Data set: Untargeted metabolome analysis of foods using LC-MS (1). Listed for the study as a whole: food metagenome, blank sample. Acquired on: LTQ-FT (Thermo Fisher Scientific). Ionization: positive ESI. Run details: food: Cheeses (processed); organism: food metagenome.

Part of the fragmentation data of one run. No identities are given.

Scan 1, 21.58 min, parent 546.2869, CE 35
227.158 34
241.212 63
269.071 117
286.288 135
371.279 110
381.445 66
382.269 116
399.299 246
400.425 72
417.363 159
487.333 31
511.379 45
527.290 85
528.378 286
529.390 999
530.472 31

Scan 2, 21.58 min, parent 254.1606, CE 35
194.194 612
195.089 999
196.091 265
212.113 44
220.117 36
237.130 424
238.207 168

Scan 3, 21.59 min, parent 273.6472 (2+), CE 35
129.963 70
147.954 194
250.676 45
261.142 74
264.601 514
286.208 164
399.287 999

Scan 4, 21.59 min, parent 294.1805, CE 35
129.042 727
276.097 999
277.109 604

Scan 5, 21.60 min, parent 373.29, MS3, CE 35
198.189 35
226.125 999
258.211 58
276.064 129
355.275 63
356.270 602

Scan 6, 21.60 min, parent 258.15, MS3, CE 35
82.958 162
129.021 471
165.102 74
212.199 709
240.143 999

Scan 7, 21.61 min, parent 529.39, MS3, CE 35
241.063 494
252.124 50
269.179 702
354.373 86
365.307 35
382.293 999
382.985 46
400.366 340
486.270 39
511.400 481
512.642 49

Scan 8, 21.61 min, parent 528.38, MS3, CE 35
179.855 57
224.135 66
241.236 955
252.139 64
269.217 999
286.163 45
295.537 114
298.444 84
339.345 54
371.434 111
380.952 69
381.571 435
382.309 928
397.415 92
399.371 763
400.476 621
428.043 47
469.165 91
500.441 59
510.387 256
511.471 384

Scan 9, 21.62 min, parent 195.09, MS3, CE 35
97.989 76
125.037 143
167.084 999

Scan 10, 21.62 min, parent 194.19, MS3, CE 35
69.970 31
97.016 72
125.033 50
166.056 999
167.144 84
176.194 30

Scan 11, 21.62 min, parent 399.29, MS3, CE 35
286.223 259
371.242 999
381.447 88
382.366 34

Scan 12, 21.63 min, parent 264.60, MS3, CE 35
129.995 999
148.021 45
200.179 125
208.207 37
243.017 133
250.630 360
255.615 269
256.762 31

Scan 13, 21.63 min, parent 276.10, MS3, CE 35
129.015 56
210.095 157
230.368 222
231.122 79
248.057 356
258.126 999
259.223 441

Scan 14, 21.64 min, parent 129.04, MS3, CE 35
83.967 999
100.905 121

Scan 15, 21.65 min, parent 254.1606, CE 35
194.149 543
195.110 999
196.113 290
212.109 41
220.119 35
237.112 416
238.197 179

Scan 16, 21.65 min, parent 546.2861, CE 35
241.299 44
254.255 34
269.184 105
286.186 106
331.166 34
371.397 116
381.312 49
382.391 108
399.323 313
417.414 176
487.194 54
511.312 65
527.414 135
528.428 324
529.358 999
530.389 77

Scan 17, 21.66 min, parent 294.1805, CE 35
83.943 48
129.026 943
130.128 32
146.970 78
231.095 94
248.122 35
276.131 999
277.132 754

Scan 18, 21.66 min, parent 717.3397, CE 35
243.880 57
357.238 42
359.257 50
376.236 182
438.254 116
439.261 56
455.235 50
456.088 120
471.943 90
472.679 33
489.295 342
540.202 47
557.394 54
567.382 999
568.346 306
585.309 779
646.084 30
681.209 73
682.341 313
683.295 44
699.419 285
700.361 278

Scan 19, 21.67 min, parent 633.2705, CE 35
243.169 134
243.996 74
260.211 233
261.151 129
278.050 93
373.980 156
375.113 138
390.313 66
406.390 305
423.227 65
424.211 168
441.460 147
442.286 167
450.902 112
459.320 79
460.281 124
467.156 83
468.254 156
469.494 523
470.251 728
485.356 229
487.142 999
488.268 779
519.476 164
598.205 319
615.256 193
616.318 639
617.211 165

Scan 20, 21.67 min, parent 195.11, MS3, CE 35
98.025 79
125.013 111
167.034 999

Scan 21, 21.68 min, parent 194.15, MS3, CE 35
96.985 69
124.988 35
166.066 999
167.034 48
176.104 40
177.191 39

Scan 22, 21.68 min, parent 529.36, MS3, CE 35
206.113 46
226.251 35
241.211 699
251.845 93
269.093 999
286.168 32
330.661 33
354.157 170
372.268 43
382.394 955
383.235 39
400.382 436
466.329 45
511.407 340
512.384 113
513.673 40

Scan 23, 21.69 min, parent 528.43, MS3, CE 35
208.180 51
215.238 36
219.791 39
226.108 46
230.437 76
241.237 785
251.284 92
252.161 145
269.191 659
286.308 85
297.262 38
299.086 130
354.323 145
364.808 50
371.331 61
381.391 385
382.363 999
399.198 252
400.376 469
412.537 38
417.299 40
431.349 44
493.576 47
500.735 46
511.443 538

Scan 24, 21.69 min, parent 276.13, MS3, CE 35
129.035 130
131.971 88
210.242 33
230.169 305
231.212 235
248.087 417
258.139 999
259.223 672

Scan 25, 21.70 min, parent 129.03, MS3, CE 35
83.889 999
100.992 179

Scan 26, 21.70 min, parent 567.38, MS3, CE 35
210.018 268
211.319 385
226.115 999
227.042 240
243.861 246
244.495 509
323.418 463
324.408 371
340.276 147
357.019 213
420.279 768
425.562 136
438.313 887
522.431 558
539.142 483
549.366 983
550.237 745

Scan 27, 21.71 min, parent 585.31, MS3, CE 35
243.954 50
340.255 81
355.187 45
357.444 60
373.168 134
408.052 34
422.998 64
438.319 82
451.280 57
452.985 49
465.010 65
472.207 110
522.392 32
540.225 170
549.585 78
550.493 86
567.490 999
568.392 371

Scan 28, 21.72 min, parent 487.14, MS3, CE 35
180.989 92
242.915 219
244.806 111
340.031 91
356.374 79
400.243 91
423.363 80
451.245 506
459.481 76
469.269 999
470.176 74

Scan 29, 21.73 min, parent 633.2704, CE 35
243.177 110
260.069 134
356.084 175
374.169 152
423.157 89
441.004 144
451.040 227
459.188 162
469.171 868
487.253 999
597.255 112
615.225 729
616.431 36

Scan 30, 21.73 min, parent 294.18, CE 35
83.936 39
129.019 999
147.135 33
231.122 59
249.070 47
259.148 39
276.158 946
277.188 665

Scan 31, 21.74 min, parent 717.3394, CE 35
225.981 41
243.983 79
357.260 43
376.283 137
438.349 58
439.262 44
454.206 40
456.062 49
471.577 43
472.385 166
489.311 256
522.337 30
540.324 41
550.295 54
557.367 63
567.364 843
568.352 270
585.388 999
663.987 109
665.145 43
681.487 30
682.306 249
699.189 226
700.269 324

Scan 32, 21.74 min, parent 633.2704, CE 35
243.124 172
260.249 275
261.208 115
278.152 58
355.995 79
357.129 114
374.225 129
375.248 120
389.219 58
406.411 274
424.322 121
440.900 143
442.134 104
451.164 83
452.209 158
459.426 85
467.443 194
469.447 570
470.265 691
485.451 436
487.139 590
488.290 946
519.294 119
597.215 61
598.274 170
615.232 401
616.280 999
617.382 157

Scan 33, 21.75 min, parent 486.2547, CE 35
211.039 125
212.157 51
226.075 30
227.186 34
241.049 170
242.085 86
258.145 786
259.090 999
260.096 155
276.117 439
277.175 159
321.183 40
322.283 44
339.222 111
340.247 57
356.105 54
357.248 35
373.182 745
374.180 572
438.889 32
441.413 31
468.310 85
469.273 162
470.383 36
478.586 30

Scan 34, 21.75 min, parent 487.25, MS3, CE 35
243.065 263
245.098 70
340.117 32
356.139 140
358.095 39
374.166 163
423.218 185
440.994 115
451.072 667
459.203 160
469.212 999

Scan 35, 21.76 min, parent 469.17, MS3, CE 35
197.160 70
225.048 142
243.303 166
340.062 56
356.134 221
405.453 65
423.282 625
441.239 230
451.058 999

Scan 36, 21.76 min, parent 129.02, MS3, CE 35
83.893 999
101.021 112
111.073 32

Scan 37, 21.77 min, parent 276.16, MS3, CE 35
128.994 53
132.011 58
209.945 53
230.112 126
231.208 116
248.137 208
258.108 999
259.194 498

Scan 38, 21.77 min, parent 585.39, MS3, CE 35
226.104 48
357.210 50
373.132 73
436.357 32
453.237 56
455.036 85
472.029 42
486.185 58
539.283 53
540.207 32
550.362 38
557.589 96
567.364 999
568.281 226

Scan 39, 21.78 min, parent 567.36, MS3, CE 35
190.391 138
226.134 613
227.914 585
244.122 999
296.183 147
312.339 372
324.166 377
327.367 54
339.210 175
340.163 702
342.976 97
357.169 655
368.436 171
390.035 54
392.348 78
393.228 205
410.330 227
420.377 236
438.135 872
521.946 161
549.314 567
550.204 198

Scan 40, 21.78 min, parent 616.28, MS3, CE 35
329.271 500
356.256 390
452.221 266
469.282 118
470.241 999
518.419 688
598.323 811
599.206 517

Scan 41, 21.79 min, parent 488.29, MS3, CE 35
228.048 36
243.613 118
244.254 50
295.468 104
341.250 62
374.262 44
375.385 191
424.369 53
442.248 60
451.676 182
460.308 473
470.101 999
470.749 134

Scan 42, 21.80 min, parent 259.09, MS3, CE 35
129.100 62
130.188 90
213.006 130
214.191 59
224.177 34
241.126 999
241.992 35

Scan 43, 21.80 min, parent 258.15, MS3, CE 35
82.949 95
129.019 384
212.119 999
240.092 979

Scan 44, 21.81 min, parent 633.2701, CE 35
243.087 111
260.218 181
356.191 206
358.245 31
374.152 171
423.218 172
440.962 145
451.086 202
459.182 78
469.101 999
487.199 930
597.461 124
615.215 701

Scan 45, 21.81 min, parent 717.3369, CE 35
226.955 44
244.075 120
357.296 230
359.279 46
372.903 62
376.212 64
439.090 157
454.128 86
455.334 98
456.240 153
472.203 308
489.289 723
540.270 38
550.380 66
557.476 69
567.351 999
568.323 554
585.375 792
663.877 44
665.421 109
681.404 94
682.446 434
699.146 618
700.175 597

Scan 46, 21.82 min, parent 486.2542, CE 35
183.112 32
201.169 56
211.030 107
226.223 65
227.222 33
241.150 273
258.079 999
259.143 977
260.203 309
276.186 309
277.179 205
321.238 73
322.273 104
339.320 72
340.246 108
356.061 30
373.233 952
374.232 764
400.288 44
438.885 82
441.262 53
442.377 32
454.801 70
468.690 129
469.364 266
470.379 41

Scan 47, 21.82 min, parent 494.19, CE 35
216.142 304
279.118 739
318.793 220
329.132 125
330.060 54
347.173 626
411.974 131
421.810 108
433.753 114
442.185 30
459.197 91
476.221 999
477.271 164

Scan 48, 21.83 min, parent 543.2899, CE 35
195.087 46
254.194 999
506.701 260
525.180 52

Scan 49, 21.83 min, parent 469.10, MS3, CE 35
243.029 468
243.668 32
356.135 301
423.167 999
441.022 360
451.216 955

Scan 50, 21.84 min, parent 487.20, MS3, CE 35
227.138 53
243.177 256
356.106 273
358.098 50
374.101 101
396.285 33
423.187 174
451.182 320
459.188 100
469.145 999

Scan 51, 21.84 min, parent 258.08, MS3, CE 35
128.920 132
135.172 44
212.117 411
240.234 999
